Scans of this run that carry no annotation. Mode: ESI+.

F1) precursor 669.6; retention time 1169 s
[219.1 9]
[255.3 4]
[319.4 4]
[321.4 7]
[337.4 4]
[339.4 4]
[397.6 4]
[415.6 30]
[433.5 100]
[451.4 66]
[491.5 19]
[557.3 23]
[625.7 18]
[651.5 35]

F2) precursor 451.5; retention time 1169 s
[239.1 4]
[253.3 4]
[293.2 7]
[295.4 6]
[319.4 6]
[321.4 23]
[337.4 10]
[345.5 4]
[363.5 11]
[377.4 4]
[393.4 6]
[415.6 21]
[421.4 10]
[433.5 100]

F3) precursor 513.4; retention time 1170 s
[239.3 3]
[259.2 2]
[321.4 2]
[363.5 4]
[379.4 3]
[381.4 25]
[399.5 15]
[407.6 2]
[417.6 17]
[435.5 74]
[453.4 88]
[454.5 3]
[477.6 4]
[495.4 100]

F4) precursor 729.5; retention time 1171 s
[295.3 8]
[313.4 7]
[415.5 18]
[433.5 61]
[451.5 19]
[493.6 8]
[511.6 4]
[625.4 8]
[651.6 13]
[667.6 9]
[669.5 27]
[685.6 100]
[687.6 7]
[711.6 24]

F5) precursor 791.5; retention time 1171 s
[599.3 2]
[605.7 15]
[645.5 15]
[665.7 21]
[687.7 4]
[705.6 100]
[727.7 5]
[729.2 5]
[729.8 19]
[731.5 10]
[745.6 4]
[747.5 39]
[769.4 5]
[773.6 28]

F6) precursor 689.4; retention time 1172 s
[323.3 16]
[351.6 23]
[365.6 8]
[435.4 38]
[452.1 12]
[452.8 9]
[453.4 80]
[470.9 29]
[471.7 10]
[555.1 9]
[559.0 14]
[645.4 14]
[653.6 21]
[671.5 100]

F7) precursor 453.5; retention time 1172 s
[239.2 4]
[247.3 5]
[257.2 6]
[285.4 4]
[337.5 4]
[351.4 7]
[363.4 6]
[365.4 6]
[381.5 15]
[383.3 7]
[407.5 8]
[417.4 17]
[425.5 9]
[435.4 100]

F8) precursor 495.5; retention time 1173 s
[309.4 2]
[345.5 2]
[361.4 2]
[363.4 6]
[379.5 3]
[381.5 8]
[399.4 3]
[407.5 2]
[417.5 25]
[435.4 100]
[437.5 2]
[453.4 2]
[477.5 15]

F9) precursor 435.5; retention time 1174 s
[239.2 15]
[319.4 13]
[321.4 9]
[333.3 10]
[337.4 8]
[347.5 10]
[351.4 9]
[361.5 7]
[363.5 18]
[365.5 15]
[379.4 9]
[399.5 11]
[407.5 12]
[417.4 100]

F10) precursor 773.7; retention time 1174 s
[477.6 2]
[535.5 3]
[536.6 4]
[537.7 9]
[555.7 4]
[667.6 3]
[668.7 6]
[669.6 26]
[687.7 4]
[713.6 10]
[727.7 6]
[728.9 11]
[729.7 100]

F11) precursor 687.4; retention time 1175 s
[219.1 8]
[311.4 11]
[321.3 8]
[349.6 11]
[363.4 11]
[377.5 9]
[433.5 28]
[451.5 100]
[469.5 65]
[515.7 11]
[529.4 11]
[557.5 10]
[651.7 13]
[669.6 43]

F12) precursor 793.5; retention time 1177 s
[667.7 66]
[707.7 100]
[725.3 4]
[749.5 78]
[771.5 13]

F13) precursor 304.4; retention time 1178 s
[90.8 30]
[119.0 7]
[134.0 4]
[136.0 100]
[184.1 12]
[212.3 55]

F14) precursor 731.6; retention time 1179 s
[219.0 4]
[361.6 2]
[379.5 2]
[381.3 3]
[399.4 6]
[417.5 20]
[435.5 33]
[453.5 5]
[477.5 8]
[495.5 15]
[653.6 7]
[671.5 100]
[687.7 6]
[713.5 10]

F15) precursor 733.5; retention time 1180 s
[417.5 7]
[418.5 5]
[419.6 7]
[435.4 8]
[436.5 6]
[437.5 20]
[496.4 4]
[497.5 8]
[637.7 5]
[655.7 4]
[671.6 8]
[672.6 12]
[673.6 100]
[715.6 11]

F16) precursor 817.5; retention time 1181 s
[264.3 4]
[305.1 9]
[337.2 5]
[399.7 5]
[409.5 4]
[417.5 9]
[435.5 22]
[477.6 8]
[495.5 6]
[731.9 4]
[739.6 14]
[746.0 4]
[757.6 100]
[799.7 18]

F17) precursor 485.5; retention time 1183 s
[295.5 11]
[339.3 16]
[355.4 7]
[373.4 6]
[381.3 14]
[385.2 5]
[393.7 6]
[399.2 8]
[417.4 5]
[425.5 22]
[449.5 33]
[450.8 6]
[467.4 100]
[485.5 8]

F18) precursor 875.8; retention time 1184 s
[553.6 4]
[769.7 6]
[787.7 6]
[813.6 18]
[831.7 15]
[857.6 100]

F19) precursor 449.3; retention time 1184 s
[239.3 9]
[251.2 8]
[319.3 14]
[321.4 29]
[337.4 8]
[363.4 11]
[375.3 10]
[385.6 7]
[389.3 13]
[391.5 11]
[403.4 10]
[407.5 7]
[413.5 14]
[431.4 100]

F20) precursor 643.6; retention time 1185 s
[493.6 12]
[511.5 4]
[527.4 24]
[528.5 7]
[571.6 2]
[613.6 2]
[625.6 100]
[626.7 4]
[643.6 13]

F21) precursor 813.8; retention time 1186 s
[327.2 4]
[509.5 18]
[665.8 9]
[689.7 5]
[707.6 29]
[709.7 3]
[725.6 24]
[727.7 5]
[751.5 31]
[769.5 100]
[795.6 24]
[801.7 3]

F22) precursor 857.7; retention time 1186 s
[475.6 5]
[535.6 25]
[553.6 12]
[691.7 6]
[699.6 4]
[709.7 32]
[727.7 9]
[751.6 59]
[753.1 4]
[753.8 15]
[769.6 77]
[771.6 7]
[797.7 28]
[813.6 100]

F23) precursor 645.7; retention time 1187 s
[418.4 4]
[435.5 3]
[436.7 6]
[495.6 5]
[513.5 3]
[528.6 5]
[529.6 15]
[585.7 15]
[586.6 100]
[627.5 18]
[639.0 3]
[645.7 15]

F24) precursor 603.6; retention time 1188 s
[247.3 9]
[311.3 4]
[363.5 12]
[365.5 5]
[381.5 26]
[395.5 8]
[399.4 15]
[417.4 19]
[435.4 99]
[453.4 100]
[471.5 48]
[531.5 16]
[567.6 8]
[585.6 38]

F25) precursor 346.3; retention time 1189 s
[136.0 12]
[211.1 100]
[212.3 7]
[254.4 2]
[258.2 8]
[302.2 42]

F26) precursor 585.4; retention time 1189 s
[213.3 2]
[247.2 3]
[337.4 3]
[383.3 3]
[399.6 2]
[407.4 3]
[417.6 9]
[435.5 45]
[451.5 8]
[453.5 100]
[513.5 4]
[531.5 2]
[549.5 5]
[567.6 12]

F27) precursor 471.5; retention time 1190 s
[201.2 3]
[257.2 4]
[295.3 7]
[297.4 4]
[313.5 17]
[337.5 4]
[351.2 5]
[363.4 3]
[369.4 3]
[381.5 9]
[399.5 7]
[417.4 4]
[435.5 22]
[453.4 100]

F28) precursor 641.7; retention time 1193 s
[375.5 11]
[491.5 43]
[492.6 9]
[509.6 37]
[510.6 9]
[525.4 100]
[526.5 23]
[611.5 30]
[612.5 11]
[623.6 54]
[624.7 8]
[626.5 71]
[627.4 19]
[641.7 31]

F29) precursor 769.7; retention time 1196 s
[473.5 3]
[491.6 30]
[551.6 33]
[605.6 5]
[623.6 5]
[665.7 100]
[709.5 58]
[725.6 55]

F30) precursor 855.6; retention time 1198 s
[473.4 8]
[491.5 10]
[533.5 6]
[551.4 3]
[647.5 4]
[707.6 16]
[751.6 29]
[769.5 3]
[795.6 100]
[811.6 7]

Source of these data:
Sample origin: Actaea racemosa
Acquired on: LTQ XL
Material: root extract
Project: Analysis of botanicals and botanical supplements by LC-MS/MS-based molecular networking: approaches for annotating plant metabolites and authentication
